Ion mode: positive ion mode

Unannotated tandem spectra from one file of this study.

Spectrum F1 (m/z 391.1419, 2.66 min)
33-100%: [79.022]
8-33%: [92.026,149.023]

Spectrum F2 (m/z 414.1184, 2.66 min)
33-100%: [414.119]

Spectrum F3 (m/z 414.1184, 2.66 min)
33-100%: [299.055]

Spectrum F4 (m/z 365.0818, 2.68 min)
33-100%: [365.082]

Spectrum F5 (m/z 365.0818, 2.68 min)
33-100%: [79.022]

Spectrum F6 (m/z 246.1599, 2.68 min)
33-100%: [246.160,70.066,187.002,185.965,214.134]
8-33%: [167.954,159.007,186.928,134.920,168.991]
0-8%: [180.984,79.022]

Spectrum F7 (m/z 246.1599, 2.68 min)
33-100%: [187.002,70.066,185.965,246.160,214.134]
8-33%: [159.007,186.927,167.954,134.920,92.030,152.931]

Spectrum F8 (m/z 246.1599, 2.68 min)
33-100%: [185.965,187.002]
8-33%: [159.007,70.066,92.030,186.928,246.160,134.920,167.954,84.960]

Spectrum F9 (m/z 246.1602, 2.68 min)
33-100%: [246.160]

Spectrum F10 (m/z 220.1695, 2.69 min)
33-100%: [209.117,220.170]
8-33%: [210.121]

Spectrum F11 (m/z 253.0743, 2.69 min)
33-100%: [253.074,209.117,220.170]
8-33%: [221.173,210.121]

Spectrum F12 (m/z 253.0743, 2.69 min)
33-100%: [79.022]
8-33%: [92.030,192.963]

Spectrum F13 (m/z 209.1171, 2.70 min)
33-100%: [209.117]

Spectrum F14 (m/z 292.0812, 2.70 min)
33-100%: [79.022]
8-33%: [283.085,265.074]
0-8%: [92.027,101.003,63.998,247.063]

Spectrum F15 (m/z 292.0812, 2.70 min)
33-100%: [79.022]
8-33%: [283.084,265.074,92.025,92.031]

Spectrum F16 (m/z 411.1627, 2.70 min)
33-100%: [411.162]

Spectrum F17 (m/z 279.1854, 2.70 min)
33-100%: [279.185]
0-8%: [279.217]

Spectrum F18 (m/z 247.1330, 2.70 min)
33-100%: [247.133]
8-33%: [245.139]

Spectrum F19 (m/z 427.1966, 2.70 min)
33-100%: [427.197]
8-33%: [292.596]

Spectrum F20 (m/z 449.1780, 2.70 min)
33-100%: [449.179]
0-8%: [449.114]

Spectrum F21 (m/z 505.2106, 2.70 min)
33-100%: [505.211,444.223,311.089]
8-33%: [272.082,350.097,445.227]
0-8%: [312.089,485.177,472.255,319.075,446.229,351.096,280.069,493.164,446.170,273.082,473.258,281.069]

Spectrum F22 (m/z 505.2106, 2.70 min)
33-100%: [79.022,265.144,247.133,201.128]
8-33%: [219.139,145.102,173.133]
0-8%: [173.097,149.096,183.117,229.123,63.998,247.158]

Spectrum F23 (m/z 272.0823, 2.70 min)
33-100%: [265.144,272.082]
8-33%: [266.147]

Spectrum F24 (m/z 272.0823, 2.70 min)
33-100%: [79.022,193.953,98.976,211.964,203.143,195.000]
8-33%: [116.986]

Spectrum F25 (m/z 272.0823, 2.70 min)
33-100%: [79.022,193.953,211.964,98.976]
8-33%: [233.076,203.143,116.986,149.964]

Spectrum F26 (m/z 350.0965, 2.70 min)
33-100%: [311.089,265.144,272.082,350.097]
8-33%: [266.147,312.089]
0-8%: [319.075,280.069,281.069,273.082,306.170,313.086]

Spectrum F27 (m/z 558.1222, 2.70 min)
33-100%: [505.211,444.223,311.089,265.144,449.179]
8-33%: [506.214,427.197,272.082,350.097,558.122,445.227]
0-8%: [450.182,507.212,266.147,428.200,312.089,524.185,485.177,472.255,319.075,549.175,446.229,351.096,280.069]

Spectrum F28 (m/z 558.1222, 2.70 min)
33-100%: [480.108,191.954,311.996]
8-33%: [378.076,396.070,209.965,293.987,294.994,204.962,150.951,308.071,168.962]

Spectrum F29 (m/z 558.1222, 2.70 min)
33-100%: [480.107,191.955,336.066]

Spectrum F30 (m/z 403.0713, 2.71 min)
33-100%: [403.071]
